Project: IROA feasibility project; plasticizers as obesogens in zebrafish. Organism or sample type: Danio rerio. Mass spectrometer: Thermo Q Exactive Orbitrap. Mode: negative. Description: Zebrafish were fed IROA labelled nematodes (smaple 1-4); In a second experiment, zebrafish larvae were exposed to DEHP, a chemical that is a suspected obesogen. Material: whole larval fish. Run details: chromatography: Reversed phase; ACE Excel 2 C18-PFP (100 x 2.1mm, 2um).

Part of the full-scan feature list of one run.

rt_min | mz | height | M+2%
11.57 | 242.943 | 1.3e5 | -
11.57 | 331.248 | 2.2e4 | -
11.57 | 387.286 | 3.2e4 | -
11.57 | 166.924 | 2.6e4 | -
11.59 | 343.224 | 2.5e4 | 20
11.59 | 178.949 | 2.6e4 | -
11.61 | 270.208 | 2.8e4 | -
11.61 | 257.176 | 5.2e4 | -
11.62 | 179.071 | 1.1e5 | -
11.63 | 92.025 | 6.0e4 | -
11.63 | 500.277 | 6.0e4 | -
11.64 | 165.056 | 2.9e4 | -
11.65 | 251.092 | 3.9e4 | -
11.65 | 207.102 | 2.0e4 | -
11.66 | 378.919 | 3.1e4 | -
11.66 | 90.999 | 2.3e4 | -
11.66 | 253.144 | 1.1e5 | -
11.66 | 112.998 | 4.8e4 | -
11.66 | 285.206 | 2.6e4 | -
11.66 | 255.160 | 1.9e4 | -
11.67 | 92.007 | 6.9e4 | -
11.67 | 237.113 | 2.1e4 | -
11.68 | 397.221 | 8.1e4 | -
11.68 | 377.232 | 5.2e4 | -
11.68 | 227.165 | 2.6e4 | -
11.69 | 112.989 | 4.2e4 | -
11.69 | 353.233 | 3.1e4 | -
11.69 | 223.134 | 3.2e4 | -
11.71 | 331.249 | 2.7e4 | -
11.71 | 349.202 | 2.0e4 | -
11.72 | 92.025 | 5.8e4 | -
11.75 | 453.177 | 1.2e5 | 5
11.78 | 311.185 | 7.5e4 | -
11.79 | 193.087 | 7.5e4 | -
11.80 | 112.989 | 4.5e4 | -
11.80 | 109.041 | 1.8e4 | -
11.81 | 92.025 | 6.0e4 | -
11.81 | 253.181 | 1.9e4 | -
11.83 | 325.202 | 2.9e4 | -
11.83 | 313.165 | 2.8e4 | -
11.83 | 112.998 | 4.8e4 | -
11.86 | 241.145 | 3.0e4 | -
11.86 | 476.277 | 2.5e4 | -
11.87 | 347.161 | 7.5e4 | -
11.88 | 207.139 | 6.2e4 | -
11.88 | 273.087 | 3.9e4 | -
11.89 | 201.992 | 4.4e4 | 37
11.89 | 85.004 | 1.1e5 | -
11.90 | 92.007 | 7.4e4 | -
11.90 | 331.248 | 3.3e4 | -
11.90 | 307.156 | 2.6e4 | -
11.94 | 112.989 | 4.1e4 | -
11.94 | 117.019 | 2.7e4 | -
11.94 | 305.081 | 2.0e4 | -
11.96 | 368.976 | 5.2e4 | -
11.96 | 314.161 | 3.4e4 | -
11.96 | 240.088 | 2.2e4 | -
11.97 | 453.177 | 2.7e4 | -
12.01 | 85.004 | 1.1e5 | -
12.01 | 183.103 | 2.1e4 | -
12.02 | 257.176 | 1.0e5 | -
12.02 | 412.966 | 4.3e4 | -
12.05 | 112.998 | 4.8e4 | -
12.05 | 90.998 | 2.4e4 | -
12.06 | 85.004 | 1.1e5 | -
12.07 | 112.989 | 4.0e4 | -
12.08 | 191.108 | 2.9e4 | -
12.09 | 279.160 | 3.0e4 | -
12.11 | 177.092 | 3.6e4 | -
12.11 | 236.141 | 6.1e4 | -
12.12 | 429.151 | 3.7e4 | -
12.12 | 329.153 | 3.4e4 | 33
12.12 | 236.105 | 7.4e4 | -
12.12 | 92.007 | 7.3e4 | -
12.12 | 92.025 | 6.2e4 | -
12.12 | 221.154 | 6.0e4 | -
12.12 | 273.207 | 3.6e4 | -
12.12 | 220.146 | 2.9e4 | -
12.12 | 351.133 | 2.4e4 | 28
12.13 | 85.004 | 1.1e5 | -
12.13 | 91.030 | 2.0e4 | -
12.13 | 395.243 | 4.2e4 | -
12.13 | 431.220 | 1.9e4 | -
12.15 | 112.989 | 4.6e4 | -
12.18 | 169.124 | 2.7e4 | -
12.18 | 377.159 | 4.5e4 | -
12.22 | 307.156 | 2.5e4 | -
12.23 | 346.974 | 5.2e4 | -
12.23 | 93.008 | 3.5e4 | -
12.24 | 243.196 | 4.6e4 | -
12.26 | 283.191 | 3.8e4 | -
12.27 | 435.296 | 2.4e4 | -
12.29 | 287.222 | 2.4e4 | -
12.29 | 524.280 | 3.7e4 | -
12.30 | 231.931 | 1.9e4 | -
12.34 | 343.213 | 5.3e4 | -
12.34 | 112.989 | 5.1e4 | -
12.34 | 435.296 | 9.8e4 | 5
12.35 | 425.268 | 2.2e4 | 44
12.37 | 112.999 | 4.7e4 | -
12.37 | 313.239 | 2.7e4 | -
12.37 | 588.332 | 5.5e4 | -
12.38 | 85.004 | 1.1e5 | -
12.38 | 309.170 | 8.1e4 | -
12.39 | 500.276 | 1.3e5 | -
12.39 | 589.335 | 2.1e4 | -
12.40 | 431.184 | 2.1e4 | -
12.42 | 92.025 | 5.6e4 | -
12.42 | 277.181 | 3.9e4 | -
12.42 | 287.223 | 2.9e4 | -
12.44 | 476.277 | 4.0e4 | -
12.44 | 197.963 | 3.6e4 | -
12.46 | 341.234 | 3.8e4 | -
12.47 | 112.998 | 4.8e4 | -
12.48 | 92.007 | 7.2e4 | -
12.48 | 285.206 | 5.5e4 | -
12.49 | 90.999 | 2.2e4 | -
12.50 | 146.966 | 6.5e4 | -
12.50 | 271.192 | 6.4e4 | -
12.50 | 564.331 | 5.3e4 | -
12.51 | 377.159 | 1.9e4 | -
12.52 | 333.134 | 1.9e4 | -
12.53 | 488.240 | 2.8e4 | -
12.53 | 315.254 | 2.1e4 | -
12.53 | 297.152 | 2.3e4 | -
12.55 | 785.476 | 6.6e4 | 38
12.55 | 437.241 | 5.6e4 | -
12.55 | 112.989 | 5.3e4 | -
12.55 | 91.030 | 1.9e4 | -
12.56 | 85.004 | 1.0e5 | -
12.56 | 112.979 | 1.8e4 | -
12.58 | 92.025 | 5.5e4 | -
12.59 | 586.315 | 4.2e4 | -
12.62 | 307.115 | 6.8e4 | -
12.62 | 195.139 | 3.1e4 | -
12.62 | 324.106 | 2.5e4 | -
12.63 | 255.197 | 1.1e5 | -
12.63 | 112.998 | 4.9e4 | -
12.65 | 301.097 | 2.0e4 | -
12.65 | 93.008 | 3.4e4 | -
12.66 | 171.139 | 5.2e4 | -
12.66 | 83.036 | 1.9e4 | -
12.68 | 85.004 | 1.1e5 | -
12.68 | 112.998 | 4.7e4 | -
12.68 | 379.175 | 2.0e4 | -
12.70 | 90.998 | 2.2e4 | -
12.70 | 333.207 | 1.9e4 | -
12.71 | 329.233 | 3.8e4 | -
12.71 | 588.332 | 2.2e4 | -
12.71 | 297.152 | 2.4e4 | -
12.72 | 315.254 | 1.1e5 | 2
12.72 | 112.989 | 4.7e4 | -
12.76 | 92.025 | 5.0e4 | -
12.77 | 351.133 | 4.4e4 | 30
12.77 | 378.154 | 3.2e4 | -
12.77 | 193.159 | 1.9e4 | -
12.77 | 85.004 | 1.1e5 | -
12.77 | 429.151 | 6.0e4 | -
12.77 | 329.153 | 4.2e4 | 28
12.77 | 497.139 | 2.2e4 | -
12.78 | 91.030 | 2.2e4 | -
12.79 | 93.008 | 3.2e4 | -
12.79 | 89.024 | 2.5e4 | -
12.79 | 383.241 | 2.5e4 | -
12.80 | 297.047 | 2.8e4 | -
12.80 | 359.083 | 2.4e4 | -
12.80 | 91.022 | 5.2e4 | -
12.80 | 349.055 | 3.3e4 | 44
12.82 | 112.998 | 4.3e4 | -
12.85 | 335.051 | 5.1e4 | -
12.88 | 309.175 | 8.9e4 | -
12.91 | 249.149 | 5.2e4 | -
12.91 | 92.025 | 4.7e4 | -
12.92 | 92.007 | 7.0e4 | -
12.93 | 112.989 | 4.0e4 | -
12.94 | 524.280 | 3.1e4 | 16
12.95 | 249.113 | 7.8e4 | -
12.96 | 263.166 | 7.8e4 | -
12.97 | 383.241 | 1.1e5 | -
12.97 | 351.230 | 2.7e4 | 40
12.97 | 451.230 | 2.1e4 | -
12.98 | 92.025 | 4.4e4 | -
12.98 | 285.206 | 3.9e4 | -
12.98 | 85.004 | 9.5e4 | -
13.00 | 295.155 | 1.4e5 | -
13.00 | 90.998 | 2.2e4 | -
13.01 | 353.200 | 5.6e4 | -
13.02 | 112.989 | 5.2e4 | -
13.02 | 243.196 | 2.9e4 | -
13.04 | 612.330 | 7.5e4 | 10
13.04 | 269.131 | 6.0e4 | -
13.05 | 311.170 | 7.0e4 | -
13.08 | 397.225 | 3.0e4 | -
13.08 | 112.989 | 4.5e4 | -
13.10 | 269.212 | 3.0e4 | -
13.11 | 421.227 | 2.8e4 | -
13.11 | 313.239 | 2.6e4 | -
13.12 | 233.155 | 2.5e4 | -
13.13 | 92.007 | 7.0e4 | -
13.13 | 92.025 | 4.4e4 | -
13.15 | 361.163 | 6.2e4 | -
13.15 | 271.228 | 2.5e4 | -
13.19 | 224.093 | 1.1e5 | -
13.20 | 369.979 | 2.2e4 | -
13.20 | 223.134 | 2.2e4 | -
13.20 | 266.104 | 2.1e4 | -
13.23 | 311.170 | 7.1e4 | -
13.25 | 92.025 | 4.4e4 | -
13.25 | 413.156 | 3.2e4 | -
13.25 | 345.169 | 9.0e4 | 2
13.25 | 367.150 | 2.0e4 | -
13.27 | 92.928 | 1.9e4 | -
13.27 | 239.069 | 4.6e4 | -
13.28 | 313.239 | 3.6e4 | -
13.28 | 90.999 | 2.2e4 | -
13.32 | 271.228 | 3.1e4 | -
13.33 | 92.025 | 4.4e4 | -
13.39 | 271.228 | 2.5e4 | -
13.40 | 92.025 | 4.0e4 | -
13.43 | 112.989 | 4.3e4 | -
13.44 | 325.238 | 2.6e4 | -
13.44 | 325.185 | 8.5e4 | -
13.47 | 317.212 | 1.3e5 | 2
13.50 | 271.228 | 2.2e4 | -
13.50 | 112.979 | 1.9e4 | -
13.52 | 293.179 | 1.1e5 | 4
13.55 | 345.133 | 7.9e4 | -
13.55 | 92.025 | 3.9e4 | -
13.57 | 92.025 | 4.0e4 | -
13.60 | 474.881 | 2.8e4 | 72
13.60 | 464.849 | 2.7e4 | -
13.60 | 466.847 | 2.6e4 | -
13.60 | 428.873 | 2.2e4 | -
13.60 | 318.904 | 2.0e4 | -
13.60 | 430.871 | 1.9e4 | -
13.61 | 92.025 | 4.2e4 | -
13.63 | 269.213 | 2.7e4 | -
13.64 | 271.228 | 2.1e4 | -
13.64 | 140.986 | 6.5e4 | -
13.65 | 259.036 | 5.9e4 | -
13.67 | 90.999 | 2.1e4 | -
13.68 | 390.239 | 3.4e4 | -
13.70 | 313.239 | 2.0e4 | -
13.74 | 112.989 | 4.7e4 | -
13.74 | 92.025 | 4.7e4 | -
13.74 | 269.212 | 1.9e4 | -
13.75 | 83.036 | 1.9e4 | -
13.75 | 325.185 | 8.8e4 | -
13.75 | 96.960 | 2.4e4 | -
13.78 | 271.228 | 2.6e4 | -
13.78 | 112.989 | 4.4e4 | -
13.83 | 92.025 | 4.0e4 | -
13.83 | 337.205 | 3.4e4 | -
13.83 | 90.999 | 2.0e4 | -
13.86 | 85.004 | 7.2e4 | -
13.90 | 423.074 | 4.1e4 | 61
13.91 | 166.040 | 4.8e4 | -
13.91 | 211.046 | 3.3e4 | -
13.91 | 433.103 | 2.1e4 | 27
13.91 | 387.098 | 1.9e4 | -
13.91 | 167.037 | 4.2e4 | -
13.92 | 313.239 | 2.7e4 | -
13.92 | 297.244 | 7.3e4 | -
13.92 | 339.199 | 3.9e4 | -
13.93 | 381.232 | 2.9e4 | -
13.94 | 233.155 | 2.4e4 | -
13.95 | 92.025 | 4.3e4 | -
13.97 | 271.228 | 2.5e4 | -
13.98 | 257.131 | 5.7e4 | 36
14.00 | 92.025 | 4.0e4 | -
14.01 | 307.194 | 2.3e4 | -
14.02 | 112.998 | 4.7e4 | -
14.02 | 291.159 | 3.0e4 | -
14.04 | 269.213 | 2.1e4 | -
14.05 | 92.025 | 3.7e4 | -
14.12 | 90.999 | 2.0e4 | -
14.12 | 112.999 | 4.1e4 | -
14.14 | 247.171 | 3.4e4 | -
14.14 | 112.989 | 3.4e4 | -
14.15 | 92.025 | 4.5e4 | -
14.16 | 361.205 | 6.4e4 | -
14.16 | 299.260 | 4.6e4 | -
14.16 | 120.996 | 3.9e4 | -
14.16 | 269.213 | 2.2e4 | -
14.19 | 112.998 | 4.6e4 | -
14.19 | 291.159 | 2.1e4 | -
14.20 | 271.228 | 6.1e4 | -
14.21 | 92.007 | 6.4e4 | -
14.22 | 92.025 | 4.2e4 | -
14.24 | 265.127 | 2.3e4 | -
14.25 | 239.059 | 4.2e4 | -
14.26 | 339.199 | 2.3e4 | -
14.27 | 299.259 | 1.2e5 | -
14.28 | 351.221 | 1.8e4 | -
14.29 | 92.025 | 4.7e4 | -
14.30 | 235.170 | 1.1e5 | -
14.32 | 269.212 | 2.6e4 | -
14.35 | 299.259 | 7.6e4 | -
14.37 | 91.030 | 1.9e4 | -
14.41 | 91.030 | 2.0e4 | -
14.42 | 92.025 | 5.0e4 | -
14.44 | 92.928 | 2.0e4 | -
14.46 | 92.025 | 4.6e4 | -
14.46 | 367.247 | 3.1e4 | -
14.47 | 321.209 | 2.0e4 | -
14.48 | 90.998 | 1.9e4 | -
14.49 | 92.025 | 4.4e4 | -
14.51 | 92.025 | 4.4e4 | -
14.51 | 286.943 | 3.2e4 | 99
14.53 | 269.213 | 2.2e4 | -
14.54 | 90.998 | 2.0e4 | -
14.56 | 249.186 | 2.6e4 | -
14.59 | 367.247 | 2.3e4 | -
14.59 | 112.989 | 4.4e4 | -
14.60 | 92.025 | 5.1e4 | -
14.61 | 747.571 | 2.6e4 | -
14.62 | 277.144 | 5.2e4 | -
14.62 | 295.228 | 3.1e4 | -
14.65 | 459.163 | 2.0e4 | -
14.65 | 112.989 | 3.9e4 | -
14.69 | 92.025 | 4.6e4 | -
14.69 | 297.244 | 2.9e4 | -
14.73 | 92.025 | 4.3e4 | -
14.73 | 299.260 | 5.7e4 | -
14.74 | 146.939 | 1.3e5 | -
14.74 | 170.871 | 3.1e4 | -
14.74 | 102.949 | 2.0e4 | -
14.77 | 180.900 | 2.8e4 | -
14.77 | 258.916 | 2.1e4 | -
14.79 | 92.025 | 5.2e4 | -
14.79 | 92.928 | 2.2e4 | -
14.81 | 92.025 | 5.9e4 | -
14.81 | 269.213 | 2.8e4 | -
14.82 | 497.092 | 3.4e4 | 67
14.82 | 240.059 | 1.3e5 | -
14.82 | 241.055 | 7.5e4 | -
14.82 | 507.122 | 3.2e4 | 33
14.82 | 166.040 | 2.0e4 | -
14.83 | 223.028 | 1.1e5 | -
14.84 | 345.185 | 4.4e4 | -
14.84 | 311.201 | 5.2e4 | -
14.88 | 92.025 | 5.0e4 | -
14.89 | 172.868 | 2.1e4 | -
14.90 | 299.260 | 2.4e4 | -
14.91 | 850.563 | 7.7e4 | -
14.93 | 136.909 | 1.9e4 | -
14.95 | 249.149 | 2.6e4 | -
14.97 | 297.244 | 4.4e4 | -
14.99 | 738.510 | 9.1e4 | -
15.02 | 92.928 | 1.9e4 | -
15.03 | 739.511 | 4.2e4 | -
15.03 | 758.049 | 4.0e4 | 21
15.03 | 741.057 | 2.0e4 | -
15.08 | 92.007 | 5.6e4 | -
15.08 | 746.513 | 7.4e4 | -
15.09 | 299.260 | 2.3e4 | -
15.09 | 297.244 | 4.2e4 | -
15.10 | 271.228 | 6.1e4 | -
15.10 | 92.025 | 6.4e4 | -
15.12 | 91.030 | 2.4e4 | -
15.13 | 851.564 | 4.3e4 | -
15.13 | 747.514 | 3.0e4 | -
15.14 | 269.213 | 3.8e4 | -
15.14 | 830.594 | 2.5e4 | -
15.16 | 160.842 | 4.1e4 | -
15.19 | 344.280 | 1.9e4 | -
15.20 | 162.839 | 3.8e4 | -
15.23 | 765.527 | 2.4e4 | -
15.24 | 611.160 | 5.0e4 | 17
15.24 | 163.063 | 2.7e4 | -
15.24 | 148.052 | 2.1e4 | -
15.26 | 92.025 | 7.8e4 | -
15.26 | 91.030 | 2.3e4 | -
15.27 | 92.007 | 5.4e4 | -
15.29 | 764.524 | 4.9e4 | -
15.29 | 747.504 | 2.0e4 | -
15.32 | 92.007 | 5.3e4 | -
15.33 | 91.030 | 2.3e4 | -
15.33 | 856.607 | 2.0e4 | -
15.42 | 772.526 | 3.8e4 | -
15.45 | 220.147 | 4.6e4 | -
15.45 | 774.525 | 3.3e4 | -
15.48 | 92.007 | 5.1e4 | -
15.51 | 92.025 | 7.6e4 | -
15.64 | 112.989 | 3.6e4 | -
15.68 | 240.059 | 1.3e5 | -
15.68 | 223.028 | 1.0e5 | -
15.68 | 91.022 | 4.9e4 | -
15.68 | 571.111 | 2.9e4 | 62
15.68 | 297.047 | 2.1e4 | -
15.68 | 241.055 | 6.9e4 | -
15.68 | 581.138 | 5.9e4 | 36
15.71 | 92.007 | 5.2e4 | -
15.72 | 92.025 | 7.4e4 | -
15.75 | 327.233 | 4.8e4 | -
15.76 | 92.928 | 2.2e4 | -
15.79 | 92.025 | 7.4e4 | -
15.79 | 91.022 | 1.8e4 | -
15.80 | 295.189 | 2.7e4 | -
15.80 | 227.202 | 8.2e4 | -
